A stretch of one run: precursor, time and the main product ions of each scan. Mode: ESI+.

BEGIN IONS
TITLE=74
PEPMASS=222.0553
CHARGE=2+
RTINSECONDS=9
69.1600 16
73.2499 14
77.0212 12
98.9759 90
101.3763 14
116.9863 100
134.9966 70
153.0076 24
158.0128 43
176.0219 15
233.1788 16
END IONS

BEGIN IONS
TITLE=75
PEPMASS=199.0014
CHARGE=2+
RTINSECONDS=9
72.6806 19
98.9758 28
116.9726 28
116.9860 35
134.9965 43
151.5650 33
158.7030 21
171.0991 24
175.9852 100
192.1951 25
END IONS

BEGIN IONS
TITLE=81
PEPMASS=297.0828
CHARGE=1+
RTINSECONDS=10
80.9484 25
82.9456 26
91.0580 24
92.9858 19
132.9867 21
162.9976 21
181.0088 20
203.9588 21
209.8068 20
266.9987 25
281.0514 34
283.0299 100
END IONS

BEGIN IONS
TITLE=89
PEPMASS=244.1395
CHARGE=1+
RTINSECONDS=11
80.9484 3
82.9456 2
203.0525 100
END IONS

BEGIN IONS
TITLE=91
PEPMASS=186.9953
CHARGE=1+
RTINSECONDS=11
104.9927 100
END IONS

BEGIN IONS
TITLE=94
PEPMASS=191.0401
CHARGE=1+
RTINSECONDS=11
62.9826 4
167.0558 1
173.0296 15
191.0402 100
END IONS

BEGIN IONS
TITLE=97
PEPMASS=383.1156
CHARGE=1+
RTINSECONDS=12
50.3462 2
81.1569 3
172.9756 3
203.0525 100
229.4619 2
289.4006 3
END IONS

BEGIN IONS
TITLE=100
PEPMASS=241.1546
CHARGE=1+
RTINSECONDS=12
62.9825 30
80.9485 10
82.9456 9
98.9197 19
100.9173 4
114.9964 3
180.8957 5
181.0079 6
225.0426 13
241.1545 100
END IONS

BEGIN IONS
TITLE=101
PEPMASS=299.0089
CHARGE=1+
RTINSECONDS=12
62.9826 6
80.9485 3
82.9455 2
104.9927 4
135.0029 100
END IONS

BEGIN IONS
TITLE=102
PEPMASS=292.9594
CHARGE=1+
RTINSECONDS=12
62.9828 2
80.9486 2
128.9537 100
END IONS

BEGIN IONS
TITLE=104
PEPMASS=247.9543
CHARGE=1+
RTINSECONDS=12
82.9456 100
84.8695 4
104.9927 40
105.9961 29
128.0116 4
166.9463 4
END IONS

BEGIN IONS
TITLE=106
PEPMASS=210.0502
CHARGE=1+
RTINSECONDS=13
50.5498 10
54.8299 12
59.5013 11
70.1563 12
76.8307 15
92.3450 13
131.6915 15
134.5868 12
210.0501 100
END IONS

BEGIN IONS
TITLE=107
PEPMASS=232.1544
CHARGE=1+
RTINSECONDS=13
60.0059 3
85.0289 9
106.9128 5
173.0304 5
191.0403 100
END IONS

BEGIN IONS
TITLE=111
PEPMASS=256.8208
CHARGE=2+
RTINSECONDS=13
80.9485 100
82.9456 35
138.9065 6
140.9035 5
END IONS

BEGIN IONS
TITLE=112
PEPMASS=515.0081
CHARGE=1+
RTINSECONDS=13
80.9485 4
104.9927 88
128.9536 16
186.9953 100
268.9984 40
END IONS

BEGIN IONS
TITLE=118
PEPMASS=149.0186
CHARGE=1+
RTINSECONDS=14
62.9826 100
101.8679 5
135.1412 4
END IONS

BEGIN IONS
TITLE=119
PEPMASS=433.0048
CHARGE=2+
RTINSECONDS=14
80.9485 6
82.9456 3
104.9927 100
128.9536 8
186.9953 60
268.9981 6
END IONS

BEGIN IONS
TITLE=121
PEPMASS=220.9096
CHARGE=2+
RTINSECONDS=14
80.9485 100
104.9928 8
END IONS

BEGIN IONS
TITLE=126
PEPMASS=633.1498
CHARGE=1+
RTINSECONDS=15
80.9486 35
82.9455 37
96.9224 19
104.9929 100
128.0032 10
128.9532 69
186.9954 80
199.2081 12
244.9535 81
246.9514 69
268.9979 58
292.9605 19
454.3391 13
633.1448 22
END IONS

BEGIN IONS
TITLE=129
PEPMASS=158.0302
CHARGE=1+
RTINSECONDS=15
52.7428 84
54.3734 76
54.6332 78
65.5753 83
65.7797 92
140.1071 100
142.6364 93
END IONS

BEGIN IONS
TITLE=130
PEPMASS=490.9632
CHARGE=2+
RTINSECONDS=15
80.9485 74
82.9456 10
104.9927 100
128.9536 26
138.9064 5
140.9035 3
162.9511 6
186.9954 77
196.8651 6
198.8616 10
244.9540 42
256.8209 6
258.8189 3
268.9986 19
END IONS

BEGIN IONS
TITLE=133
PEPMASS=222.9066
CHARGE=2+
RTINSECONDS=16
80.9485 100
82.9456 96
104.9927 21
140.9034 3
164.9203 6
225.0428 20
227.0214 3
END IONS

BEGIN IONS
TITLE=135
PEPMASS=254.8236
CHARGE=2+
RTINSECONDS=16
80.9485 100
138.9065 9
END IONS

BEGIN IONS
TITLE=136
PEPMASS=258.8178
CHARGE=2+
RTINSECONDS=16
80.9485 97
82.9456 100
138.9066 3
140.9035 12
142.9010 3
154.9693 4
END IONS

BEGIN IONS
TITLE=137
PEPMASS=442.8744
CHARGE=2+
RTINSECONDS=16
75.1299 2
80.9485 100
104.9927 63
106.2180 2
108.4458 2
128.9536 10
138.9071 3
148.9823 2
162.9505 10
186.9956 17
220.9095 19
244.9541 35
END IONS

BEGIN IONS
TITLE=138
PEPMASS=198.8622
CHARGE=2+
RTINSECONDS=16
80.9485 100
82.9456 53
END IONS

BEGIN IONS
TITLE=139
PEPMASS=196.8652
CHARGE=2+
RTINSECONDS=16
80.9485 100
END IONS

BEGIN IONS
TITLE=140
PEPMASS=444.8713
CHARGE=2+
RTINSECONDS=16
80.9486 100
82.9456 48
91.0580 12
96.9223 10
104.9928 83
128.9539 18
162.9509 9
167.0556 7
186.9957 26
220.9095 9
222.9068 17
244.9539 30
246.9511 13
359.0284 9
END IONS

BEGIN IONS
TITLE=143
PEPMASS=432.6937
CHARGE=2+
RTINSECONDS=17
80.9486 66
82.9456 27
104.9928 100
128.9539 5
138.9063 6
140.9036 7
186.9954 63
196.8647 6
198.8625 14
200.8594 4
256.8208 7
258.8179 3
268.9984 6
END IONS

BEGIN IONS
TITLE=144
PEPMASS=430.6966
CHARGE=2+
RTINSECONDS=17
80.9485 100
82.9456 17
135.0032 3
138.9064 13
140.9036 6
196.8652 17
198.8619 15
254.8243 6
256.8204 7
END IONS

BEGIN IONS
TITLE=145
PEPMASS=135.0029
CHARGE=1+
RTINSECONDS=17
61.0776 4
62.9827 37
63.0570 4
68.9734 4
82.9510 5
92.0511 5
104.9927 6
135.0030 100
END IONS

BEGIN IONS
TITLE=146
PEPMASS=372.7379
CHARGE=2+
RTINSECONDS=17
80.9486 100
82.9456 17
91.0581 7
138.9065 20
140.9036 10
196.8651 15
198.8623 15
256.8200 3
END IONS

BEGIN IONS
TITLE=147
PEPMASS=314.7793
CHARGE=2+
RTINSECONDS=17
80.9486 100
82.9456 22
138.9067 7
140.9035 3
196.8649 3
198.8623 4
END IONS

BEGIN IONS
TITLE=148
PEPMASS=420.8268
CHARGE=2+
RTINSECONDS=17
80.9486 100
82.9456 34
104.9927 44
128.9538 5
138.9065 5
140.9036 5
162.9509 5
186.9952 7
196.8653 3
198.8620 7
220.9096 16
222.9064 15
244.9539 12
246.9504 3
END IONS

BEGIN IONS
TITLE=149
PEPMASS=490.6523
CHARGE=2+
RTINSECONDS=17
80.9486 100
82.9456 19
104.9928 92
128.9537 11
138.9064 11
140.9033 10
162.9510 7
186.9954 66
196.8648 12
198.8626 18
244.9538 39
254.8232 4
256.8210 14
268.9988 16
END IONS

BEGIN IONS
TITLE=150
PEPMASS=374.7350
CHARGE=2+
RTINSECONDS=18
80.9486 100
82.9456 47
128.9535 14
138.9064 14
140.9035 19
142.9005 2
196.8657 7
198.8622 18
200.8592 6
256.8206 4
258.8181 2
294.8449 2
313.3205 2
END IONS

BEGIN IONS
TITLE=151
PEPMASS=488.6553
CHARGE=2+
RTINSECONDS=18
52.8097 3
80.9486 100
82.9456 16
92.1101 3
135.0020 4
138.9062 25
140.9037 8
196.8650 36
198.8625 18
254.8236 14
256.0461 4
256.8203 19
361.1303 3
433.5466 4
END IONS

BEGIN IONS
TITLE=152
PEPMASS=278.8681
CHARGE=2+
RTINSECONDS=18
80.9486 100
104.9928 9
138.9063 4
END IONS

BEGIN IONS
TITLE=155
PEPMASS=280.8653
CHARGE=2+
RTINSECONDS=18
80.9485 100
82.9456 42
104.9927 14
140.9038 2
164.9209 3
299.0615 3
END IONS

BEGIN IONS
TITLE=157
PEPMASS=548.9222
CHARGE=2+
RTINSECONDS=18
80.9486 96
82.9457 7
104.9928 100
128.9538 26
162.9510 13
186.9953 67
196.8651 7
198.8624 8
220.9104 8
244.9539 85
254.8241 5
256.8206 6
268.9976 22
424.2319 3
END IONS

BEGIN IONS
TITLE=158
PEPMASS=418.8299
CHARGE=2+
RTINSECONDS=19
80.9486 100
90.9870 2
104.9928 30
128.9538 8
135.0034 2
138.9066 5
162.9511 6
186.9953 6
191.0129 2
196.8647 5
220.9097 25
244.9536 9
END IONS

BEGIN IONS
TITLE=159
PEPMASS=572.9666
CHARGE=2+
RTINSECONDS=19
80.9485 43
82.9456 5
104.9927 95
109.4290 2
128.9538 32
162.9513 9
186.9953 100
198.8627 3
220.9087 3
244.9539 54
268.9162 3
268.9982 48
292.9556 3
483.9098 3
END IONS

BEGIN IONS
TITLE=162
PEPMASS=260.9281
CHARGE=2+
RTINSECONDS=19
62.9826 18
80.9486 8
82.9456 12
96.9224 100
120.9665 3
END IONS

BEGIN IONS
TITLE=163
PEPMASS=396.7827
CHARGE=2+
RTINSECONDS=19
65.6955 3
80.9486 100
82.9456 29
104.9929 11
138.9068 11
140.9037 5
150.4110 3
168.2531 4
189.7606 4
196.8653 7
198.8622 7
220.9095 13
222.9068 9
300.2533 4
END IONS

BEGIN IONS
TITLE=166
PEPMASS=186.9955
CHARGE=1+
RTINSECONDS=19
104.9927 100
END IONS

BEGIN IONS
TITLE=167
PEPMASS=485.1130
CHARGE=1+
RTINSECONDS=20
62.9826 39
80.9488 14
82.9456 14
96.9224 65
98.9193 49
104.9929 20
120.9672 11
128.9537 37
144.9275 15
191.0407 21
202.9434 15
226.9877 20
361.9441 11
485.1124 100
END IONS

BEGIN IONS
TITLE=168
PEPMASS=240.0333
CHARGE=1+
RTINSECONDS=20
80.9486 14
82.9455 5
158.0302 100
END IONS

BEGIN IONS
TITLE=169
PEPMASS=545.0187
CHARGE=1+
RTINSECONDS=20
77.0938 5
80.9487 6
98.9197 11
104.9926 22
128.9536 22
135.0029 100
144.9277 5
186.9954 11
299.0087 19
314.6762 6
342.2759 6
END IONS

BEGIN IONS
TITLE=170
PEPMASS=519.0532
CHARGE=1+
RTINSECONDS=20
62.9826 7
96.9223 15
128.9538 8
144.9281 9
191.0402 100
191.0763 12
197.0728 6
202.9424 8
218.0848 5
231.0324 8
238.9362 7
295.0258 13
376.8489 7
END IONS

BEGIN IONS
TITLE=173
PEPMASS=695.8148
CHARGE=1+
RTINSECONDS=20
71.0322 25
75.9135 29
80.9486 33
104.9928 100
124.1256 24
128.9537 49
186.9948 41
202.9701 31
244.9558 28
632.0829 30
END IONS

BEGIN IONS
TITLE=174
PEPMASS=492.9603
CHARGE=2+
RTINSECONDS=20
80.9488 6
82.9456 41
104.9927 100
128.9536 52
164.9486 7
186.9954 72
246.9509 34
247.0044 3
268.9982 19
270.9135 2
355.1855 2
END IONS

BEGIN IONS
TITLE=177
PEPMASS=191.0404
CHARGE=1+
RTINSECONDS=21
62.9827 3
167.0555 2
173.0298 14
191.0403 100
END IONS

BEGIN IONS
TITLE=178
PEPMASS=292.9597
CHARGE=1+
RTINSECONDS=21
128.9537 100
END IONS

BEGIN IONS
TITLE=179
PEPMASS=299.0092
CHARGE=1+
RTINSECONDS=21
62.9827 3
104.9927 4
135.0030 100
END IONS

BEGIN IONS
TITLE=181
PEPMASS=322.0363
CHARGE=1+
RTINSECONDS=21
80.9487 3
104.9927 4
158.0301 100
299.0619 6
END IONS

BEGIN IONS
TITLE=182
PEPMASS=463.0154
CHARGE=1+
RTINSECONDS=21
62.9828 11
91.0579 12
104.9925 8
128.9535 28
135.0029 100
167.0553 7
170.9410 6
186.9964 7
217.0068 7
223.0611 7
225.0432 8
299.0623 17
398.4774 8
451.8847 7
END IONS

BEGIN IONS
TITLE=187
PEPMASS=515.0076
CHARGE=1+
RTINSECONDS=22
104.9927 87
128.9537 22
186.9954 100
268.9984 43
END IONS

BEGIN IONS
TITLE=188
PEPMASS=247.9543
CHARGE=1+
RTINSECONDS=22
82.9456 100
104.9927 51
105.9959 36
135.9271 7
225.0427 9
226.9124 6
END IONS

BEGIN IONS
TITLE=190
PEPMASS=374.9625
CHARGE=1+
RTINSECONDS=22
128.9537 100
END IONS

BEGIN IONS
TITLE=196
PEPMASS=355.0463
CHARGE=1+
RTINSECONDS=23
62.9827 12
65.0522 4
73.0477 6
74.0412 4
91.0580 20
126.8698 5
128.9538 16
178.8983 7
191.0403 100
191.0769 26
231.0330 6
285.0100 16
352.8580 5
END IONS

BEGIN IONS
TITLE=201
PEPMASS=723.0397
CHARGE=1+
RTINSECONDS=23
55.9888 28
104.9928 37
128.9534 68
144.9843 39
148.9445 31
226.9875 100
268.9984 60
331.8998 34
359.3942 33
431.3015 38
619.8012 29
633.1713 34
667.8467 36
END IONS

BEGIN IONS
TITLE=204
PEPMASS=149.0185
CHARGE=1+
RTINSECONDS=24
62.9826 100
85.0762 8
105.0338 14
114.9507 8
121.0286 12
122.9702 9
126.8599 9
END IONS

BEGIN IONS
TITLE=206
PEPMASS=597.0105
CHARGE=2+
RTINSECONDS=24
104.9927 69
128.9536 36
186.9954 100
268.9983 61
292.9596 5
316.9211 2
END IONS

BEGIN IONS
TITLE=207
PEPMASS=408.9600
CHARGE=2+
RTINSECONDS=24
80.9486 53
104.9928 100
128.9536 43
162.9511 5
186.9954 41
195.6856 2
244.9538 7
268.9983 4
END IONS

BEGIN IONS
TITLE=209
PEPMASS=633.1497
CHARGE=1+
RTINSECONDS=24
60.9751 31
128.9542 100
152.0361 37
155.8684 41
186.9953 82
216.9368 42
246.9487 55
338.4189 39
633.1472 56
END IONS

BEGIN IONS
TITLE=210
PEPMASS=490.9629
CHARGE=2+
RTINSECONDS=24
70.1168 4
80.8716 3
80.9486 51
104.9927 100
111.1064 3
128.9536 65
135.1009 3
137.3225 4
162.9511 6
186.9955 75
244.9550 39
268.9985 22
379.5207 4
438.3287 4
END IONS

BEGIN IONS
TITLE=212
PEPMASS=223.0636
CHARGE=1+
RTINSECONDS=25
59.9148 2
73.0475 3
74.0969 2
80.9486 34
82.9457 27
91.0579 7
104.9928 9
207.0323 16
209.0110 5
223.0637 100
END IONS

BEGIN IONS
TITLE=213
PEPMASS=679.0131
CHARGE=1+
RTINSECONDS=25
104.9928 51
128.9538 32
186.9953 100
268.9985 100
269.0263 8
292.9599 15
356.9667 3
589.4966 5
END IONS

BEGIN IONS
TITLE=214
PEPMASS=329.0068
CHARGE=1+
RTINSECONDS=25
59.0486 2
78.9563 5
82.9457 4
104.9927 100
123.0691 2
128.9538 18
232.1343 2
247.0044 10
252.8833 3
253.0593 3
END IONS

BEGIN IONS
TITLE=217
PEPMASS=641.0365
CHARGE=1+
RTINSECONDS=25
62.9826 64
104.9930 41
128.9543 46
186.9957 61
214.9870 29
226.9884 100
259.2777 32
268.9988 62
END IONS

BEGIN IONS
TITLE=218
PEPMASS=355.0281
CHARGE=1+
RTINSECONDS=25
52.9308 12
70.9007 13
73.0474 29
91.0579 60
128.9536 56
164.8746 16
191.0403 100
191.0769 70
213.1868 15
285.0094 35
END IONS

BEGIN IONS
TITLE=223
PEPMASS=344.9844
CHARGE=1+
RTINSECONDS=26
62.9827 10
86.0782 6
88.0100 6
104.9928 100
144.9276 7
225.0339 6
259.0404 6
262.9820 19
END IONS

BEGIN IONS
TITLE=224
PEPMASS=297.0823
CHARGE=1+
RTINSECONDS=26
71.6362 19
91.0583 28
107.6766 21
142.5394 21
171.8066 16
283.0305 100
END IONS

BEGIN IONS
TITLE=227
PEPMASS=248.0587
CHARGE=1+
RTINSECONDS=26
51.0397 9
70.0845 9
77.9932 11
82.9453 12
104.9927 100
105.9960 18
108.9295 11
225.0423 88
END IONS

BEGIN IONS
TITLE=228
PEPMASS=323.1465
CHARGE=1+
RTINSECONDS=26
81.0448 36
98.9111 32
104.9928 88
128.9538 59
254.8716 36
300.0641 45
323.1454 100
END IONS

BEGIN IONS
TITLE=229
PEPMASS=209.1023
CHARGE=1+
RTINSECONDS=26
73.8940 5
97.0217 6
135.0806 23
149.0234 7
149.0453 13
167.0556 100
169.0354 12
200.0016 6
END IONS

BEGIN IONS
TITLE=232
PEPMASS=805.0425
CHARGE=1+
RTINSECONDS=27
60.9100 41
168.9383 47
226.9878 100
252.9723 50
300.0032 60
377.1708 53
723.7377 51
END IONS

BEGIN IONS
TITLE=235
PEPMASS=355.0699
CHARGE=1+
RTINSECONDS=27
53.0080 13
91.0578 100
128.9535 25
191.0401 37
191.0772 36
279.8607 14
285.0098 43
355.0701 17
END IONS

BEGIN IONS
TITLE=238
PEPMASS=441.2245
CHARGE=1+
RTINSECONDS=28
51.9825 35
52.9769 35
155.1809 44
356.8867 57
370.1388 58
419.7336 54
441.2237 100
END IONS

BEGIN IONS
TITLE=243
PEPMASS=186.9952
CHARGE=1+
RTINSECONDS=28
104.9927 100
END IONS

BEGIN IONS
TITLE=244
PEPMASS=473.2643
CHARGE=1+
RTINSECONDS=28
59.0613 100
END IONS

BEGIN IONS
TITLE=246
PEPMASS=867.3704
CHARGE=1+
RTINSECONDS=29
128.9533 8
149.1408 5
254.2660 7
288.8399 5
292.9606 11
418.3717 6
453.1676 100
744.4450 6
END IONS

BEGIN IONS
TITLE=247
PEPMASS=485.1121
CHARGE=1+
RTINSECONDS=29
64.9199 18
127.9139 22
190.8425 22
485.1143 100
END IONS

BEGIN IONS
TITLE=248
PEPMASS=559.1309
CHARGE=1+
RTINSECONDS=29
62.9825 42
80.0238 13
116.1356 14
220.0293 15
226.9873 37
559.1318 100
END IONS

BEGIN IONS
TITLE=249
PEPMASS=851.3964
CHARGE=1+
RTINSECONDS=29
72.8897 3
118.8814 5
212.2096 4
398.4570 5
437.1936 100
447.9781 4
515.3857 4
END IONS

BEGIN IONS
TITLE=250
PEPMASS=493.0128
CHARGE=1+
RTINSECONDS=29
104.9928 100
186.9960 35
246.9489 13
247.0040 68
263.3042 11
291.7823 9
END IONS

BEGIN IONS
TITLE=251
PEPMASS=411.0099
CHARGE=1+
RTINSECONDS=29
59.9596 7
60.0245 8
61.0849 10
63.0514 8
104.9927 100
169.8876 9
247.0040 52
379.8984 9
END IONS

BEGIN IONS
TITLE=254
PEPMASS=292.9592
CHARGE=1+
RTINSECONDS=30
128.9537 100
END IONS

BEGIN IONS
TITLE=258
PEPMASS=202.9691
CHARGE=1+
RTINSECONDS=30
62.9825 18
75.9096 5
101.0088 7
119.0193 100
120.9663 17
137.0295 96
161.0659 21
167.1471 6
179.0767 25
END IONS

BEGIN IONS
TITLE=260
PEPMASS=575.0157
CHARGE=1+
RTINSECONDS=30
61.0456 15
104.9928 100
164.1212 19
186.9962 21
247.0037 84
263.0879 22
272.1993 20
507.1098 20
524.6026 22
END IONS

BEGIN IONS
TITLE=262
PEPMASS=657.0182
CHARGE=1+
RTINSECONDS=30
65.9510 28
104.9928 100
140.0553 31
186.9955 51
247.0045 97
329.0060 56
END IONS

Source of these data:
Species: Homo sapiens
Mass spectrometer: Thermo Scientific Q Exactive Orbitrap
Sample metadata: clinical group: secondary progressive multiple sclerosis; time: run-in start (before transplantation); material: cerebrospinal fluid; treatment: intracerebroventricular transplantation of allogeneic neural stem cells; method: lipidomics positive mode; time group: START
Project: Intracerebroventricular Transplantation of Foetal Allogeneic Neural Stem Cells in Patients with Secondary Progressive Multiple Sclerosis (hNSC-SPMS): a phase I dose-escalation clinical trial - Metabolomics Analysis of Human CSF
